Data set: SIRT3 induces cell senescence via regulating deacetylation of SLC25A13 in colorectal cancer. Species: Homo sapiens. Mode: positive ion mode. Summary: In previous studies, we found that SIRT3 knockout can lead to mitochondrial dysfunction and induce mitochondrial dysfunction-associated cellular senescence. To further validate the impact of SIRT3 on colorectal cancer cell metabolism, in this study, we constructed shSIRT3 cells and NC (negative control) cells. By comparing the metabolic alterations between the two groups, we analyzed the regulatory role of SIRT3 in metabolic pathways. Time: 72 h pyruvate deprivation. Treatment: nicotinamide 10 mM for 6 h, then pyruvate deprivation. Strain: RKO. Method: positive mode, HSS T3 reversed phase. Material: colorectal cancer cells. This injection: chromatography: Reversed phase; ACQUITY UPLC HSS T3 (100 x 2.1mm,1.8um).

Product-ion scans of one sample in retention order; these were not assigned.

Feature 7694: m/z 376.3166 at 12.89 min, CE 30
vs (over 60%): 376.3170 | w (up to 5%): 376.2162,376.3970,376.4162

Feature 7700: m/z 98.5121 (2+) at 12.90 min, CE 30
vs (over 60%): 81.0702,100.0756 | s (25 to 60%): 69.1312,70.0656 | m (5 to 25%): 55.0549,57.0454,58.0656,72.0449,79.0546,118.2609,129.4407,186.6030,186.6208

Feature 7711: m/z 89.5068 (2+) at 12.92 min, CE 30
vs (over 60%): 72.0812 | s (25 to 60%): 72.0449 | m (5 to 25%): 55.0548,68.2241,87.0042,96.8402,113.9635,131.9740 | w (up to 5%): 68.2280,70.0654,96.0094

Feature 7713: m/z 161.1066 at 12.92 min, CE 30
vs (over 60%): 161.1067 | w (up to 5%): 146.0832

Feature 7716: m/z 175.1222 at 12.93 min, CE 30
vs (over 60%): 175.1223 | w (up to 5%): 146.0831

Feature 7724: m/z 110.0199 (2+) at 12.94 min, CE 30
vs (over 60%): 87.0043 | m (5 to 25%): 77.9991,88.0045,96.0095,97.0097,98.5122,113.9636,131.9739 | w (up to 5%): 87.5058,154.9896

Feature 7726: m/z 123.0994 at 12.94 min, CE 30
vs (over 60%): 123.0997 | m (5 to 25%): 83.0606 | w (up to 5%): 56.9383,69.9102

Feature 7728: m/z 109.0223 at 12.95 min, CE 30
vs (over 60%): 87.0043 | m (5 to 25%): 77.9990,86.0066,96.0094

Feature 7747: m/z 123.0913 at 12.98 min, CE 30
vs (over 60%): 123.0914 | m (5 to 25%): 83.0607 | w (up to 5%): 69.9926,82.0653

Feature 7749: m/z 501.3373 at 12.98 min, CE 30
vs (over 60%): 501.3373 | m (5 to 25%): 459.2460 | w (up to 5%): 120.9659,195.0020,264.2664,339.2877,441.2357

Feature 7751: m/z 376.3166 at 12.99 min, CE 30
vs (over 60%): 376.3168 | w (up to 5%): 67.7264

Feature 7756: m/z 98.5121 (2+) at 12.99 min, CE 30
vs (over 60%): 81.0703,100.0758 | s (25 to 60%): 70.0657 | m (5 to 25%): 55.0547,57.0452,66.4180,69.9595,69.9627,72.0447,79.0545,87.4463,96.8421,119.3243,149.8904

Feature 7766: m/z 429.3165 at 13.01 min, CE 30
vs (over 60%): 429.3169 | w (up to 5%): 261.1291

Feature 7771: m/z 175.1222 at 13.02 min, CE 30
vs (over 60%): 175.1224 | w (up to 5%): 146.0832

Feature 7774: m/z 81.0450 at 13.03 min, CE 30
vs (over 60%): 81.0451 | s (25 to 60%): 54.0344,67.0296 | m (5 to 25%): 79.0545 | w (up to 5%): 53.0392

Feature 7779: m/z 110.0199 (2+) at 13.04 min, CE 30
vs (over 60%): 87.0043 | m (5 to 25%): 77.9991,88.0044,96.0094,97.0097,98.5121,113.9636,131.9738 | w (up to 5%): 87.5062,99.5122,110.0199

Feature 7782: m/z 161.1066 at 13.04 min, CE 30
vs (over 60%): 161.1067 | w (up to 5%): 146.0832

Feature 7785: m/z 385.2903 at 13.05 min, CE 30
vs (over 60%): 385.2905 | w (up to 5%): 57.0702,69.0701,81.0702,91.0542,93.0700,149.0736,308.2580,322.2543,340.3018,368.2584

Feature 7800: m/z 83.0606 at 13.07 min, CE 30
vs (over 60%): 83.0607 | m (5 to 25%): 56.0501,68.6669 | w (up to 5%): 55.0547

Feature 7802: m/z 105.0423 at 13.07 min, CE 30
vs (over 60%): 91.0545 | m (5 to 25%): 60.0449,61.0845,105.0446 | w (up to 5%): 60.0813,70.0658,79.0543,95.0493

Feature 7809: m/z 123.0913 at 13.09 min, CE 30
vs (over 60%): 123.0914 | s (25 to 60%): 83.0607 | w (up to 5%): 51.8972,69.9930,82.0651

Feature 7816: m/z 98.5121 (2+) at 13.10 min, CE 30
vs (over 60%): 81.0703,100.0757 | s (25 to 60%): 68.2907,70.0657,72.0448,79.0547 | m (5 to 25%): 55.0547,57.0453,58.0294,69.0578,70.0687,71.0609,96.8397,156.3459

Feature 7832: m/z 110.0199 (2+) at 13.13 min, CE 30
vs (over 60%): 87.0043 | m (5 to 25%): 77.9990,87.5057,88.0044,96.0095,97.0096,98.5122,113.9635,131.9738 | w (up to 5%): 99.5123,110.0200,154.9897

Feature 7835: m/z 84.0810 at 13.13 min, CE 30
vs (over 60%): 56.0501,84.0811 | m (5 to 25%): 69.0576 | w (up to 5%): 52.9962,54.8988

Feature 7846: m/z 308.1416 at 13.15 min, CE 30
vs (over 60%): 308.1419 | m (5 to 25%): 308.2930 | w (up to 5%): 308.0680,308.2010,308.2153

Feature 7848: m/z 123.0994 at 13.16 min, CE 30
vs (over 60%): 123.0997 | m (5 to 25%): 83.0606 | w (up to 5%): 80.0499

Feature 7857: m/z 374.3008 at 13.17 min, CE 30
vs (over 60%): 374.3012 | w (up to 5%): 268.2984

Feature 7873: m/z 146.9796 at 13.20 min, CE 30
vs (over 60%): 123.9641 | s (25 to 60%): 67.8800,79.0546,132.0673

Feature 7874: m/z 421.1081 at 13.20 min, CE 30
vs (over 60%): 421.1091 | w (up to 5%): 89.0599,157.0464,305.0625,305.1090,349.0986,375.1090,376.2549

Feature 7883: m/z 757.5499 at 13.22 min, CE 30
vs (over 60%): 184.0726 | m (5 to 25%): 86.0967,146.9811,757.5490 | w (up to 5%): 124.9995,698.4761

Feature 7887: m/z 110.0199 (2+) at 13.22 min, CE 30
vs (over 60%): 87.0043 | s (25 to 60%): 98.5121,113.9635 | m (5 to 25%): 77.9991,87.5058,88.0044,96.0095,97.0095,131.9738 | w (up to 5%): 89.5069,110.0198,154.9896

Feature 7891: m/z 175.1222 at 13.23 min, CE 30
vs (over 60%): 175.1223 | w (up to 5%): 146.0832

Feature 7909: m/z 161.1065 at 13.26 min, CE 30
vs (over 60%): 161.1068 | w (up to 5%): 146.0833

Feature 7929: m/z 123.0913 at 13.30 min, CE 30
vs (over 60%): 123.0914 | m (5 to 25%): 83.0606 | w (up to 5%): 71.0385,82.0652

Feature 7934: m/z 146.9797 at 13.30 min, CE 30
vs (over 60%): 79.0546,123.9639,132.0676 | s (25 to 60%): 67.9458,106.0650

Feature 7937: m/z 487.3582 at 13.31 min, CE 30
vs (over 60%): 487.3586 | w (up to 5%): 305.1548

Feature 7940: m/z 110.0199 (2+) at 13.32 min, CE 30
vs (over 60%): 87.0043 | m (5 to 25%): 77.9991,88.0045,96.0095,97.0096,98.5121,113.9636,131.9738 | w (up to 5%): 87.5060,110.0200

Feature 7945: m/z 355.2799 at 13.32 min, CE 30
vs (over 60%): 355.2803 | w (up to 5%): 184.0721

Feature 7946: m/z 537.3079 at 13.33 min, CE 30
vs (over 60%): 537.3085 | w (up to 5%): 59.6981,59.7015

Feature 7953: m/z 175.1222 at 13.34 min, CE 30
vs (over 60%): 175.1223 | w (up to 5%): 146.0832

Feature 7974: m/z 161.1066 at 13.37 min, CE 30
vs (over 60%): 161.1068 | w (up to 5%): 146.0833

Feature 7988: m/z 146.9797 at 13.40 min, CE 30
vs (over 60%): 79.0546,123.9640,132.0677 | s (25 to 60%): 106.0649

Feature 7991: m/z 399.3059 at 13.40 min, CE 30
vs (over 60%): 399.3065 | w (up to 5%): 73.0289

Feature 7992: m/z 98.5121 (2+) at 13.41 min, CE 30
vs (over 60%): 81.0703,100.0758 | s (25 to 60%): 70.0655 | m (5 to 25%): 53.0392,55.0548,57.0453,58.0294,71.0398,71.0495,71.0606,72.0448,79.0547,81.0451,82.0289

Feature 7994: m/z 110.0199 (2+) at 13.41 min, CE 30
vs (over 60%): 87.0043 | m (5 to 25%): 77.9990,87.5061,88.0045,96.0095,97.0097,98.5122,113.9636,131.9738 | w (up to 5%): 89.5069,154.9896

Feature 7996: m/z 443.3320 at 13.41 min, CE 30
vs (over 60%): 443.3326 | w (up to 5%): 73.0288

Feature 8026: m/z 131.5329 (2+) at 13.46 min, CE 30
vs (over 60%): 69.4211,97.0095 | s (25 to 60%): 56.6217,58.5558,86.0966,88.0044,99.5121 | m (5 to 25%): 55.2469,70.0861,89.0023,223.9794

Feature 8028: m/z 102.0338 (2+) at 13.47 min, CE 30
vs (over 60%): 56.9654 | s (25 to 60%): 67.5103,79.0183,88.0234 | m (5 to 25%): 70.0130,76.5154,90.5259 | w (up to 5%): 58.5052,86.5972,97.0284,118.5656,129.3890

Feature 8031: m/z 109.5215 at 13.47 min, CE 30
vs (over 60%): 87.0043 | m (5 to 25%): 77.9991,88.0045,96.0094,97.0097,98.0138 | w (up to 5%): 74.9980,86.0066

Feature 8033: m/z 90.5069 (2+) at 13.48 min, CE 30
vs (over 60%): 72.0812 | s (25 to 60%): 65.4683,70.6679,104.1496,115.9630,116.9713,147.1268,172.8519 | m (5 to 25%): 73.6769,83.4632,98.1080,112.9726

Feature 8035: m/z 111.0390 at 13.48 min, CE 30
vs (over 60%): 88.0045,97.0096 | m (5 to 25%): 78.9992,89.0022,98.0073,106.0147

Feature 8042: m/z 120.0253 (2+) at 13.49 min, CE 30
vs (over 60%): 70.4047,78.9309 | s (25 to 60%): 63.6451,74.0604,83.4017,96.8420,96.9413,104.6167,129.2300,218.8961

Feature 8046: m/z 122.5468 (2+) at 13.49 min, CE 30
vs (over 60%): 79.0182,80.0498,124.0868 | s (25 to 60%): 88.0235,95.0492 | m (5 to 25%): 56.9652,71.0386,72.9374,79.0543,81.0701,82.0652,90.5263,96.0445,100.0248

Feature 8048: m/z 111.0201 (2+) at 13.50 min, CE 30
vs (over 60%): 88.0045,97.0097 | s (25 to 60%): 98.0073,99.5123,115.9639 | m (5 to 25%): 87.0043,87.5061,89.0022,100.5101,106.0148,108.5174,116.9719,117.9594,133.9744

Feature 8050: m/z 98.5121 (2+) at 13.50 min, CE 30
vs (over 60%): 81.0703 | s (25 to 60%): 79.0546 | m (5 to 25%): 55.0545,56.9427,56.9654,57.9354,69.7720,69.7756,72.9377,96.8388,113.9635

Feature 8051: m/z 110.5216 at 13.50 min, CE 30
vs (over 60%): 87.0043,88.0045,97.0096 | m (5 to 25%): 77.9990,96.0095 | w (up to 5%): 78.9993,106.0149

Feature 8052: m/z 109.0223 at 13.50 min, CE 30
vs (over 60%): 87.0043 | m (5 to 25%): 77.9991,86.0066,96.0095

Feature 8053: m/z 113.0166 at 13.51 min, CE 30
vs (over 60%): 72.9376,90.0009,99.0061 | m (5 to 25%): 70.0292,71.9407,89.0021,90.9479,91.0007,96.0082,98.0073,100.0059,101.0109,108.0113 | w (up to 5%): 80.9957

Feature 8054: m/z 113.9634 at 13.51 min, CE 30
vs (over 60%): 72.9376 | s (25 to 60%): 90.9479,91.0008,100.0059 | m (5 to 25%): 113.9636 | w (up to 5%): 86.0716,90.0010,99.0061,108.9584

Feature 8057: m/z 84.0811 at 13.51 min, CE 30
vs (over 60%): 56.0501 | m (5 to 25%): 53.0028,84.0811
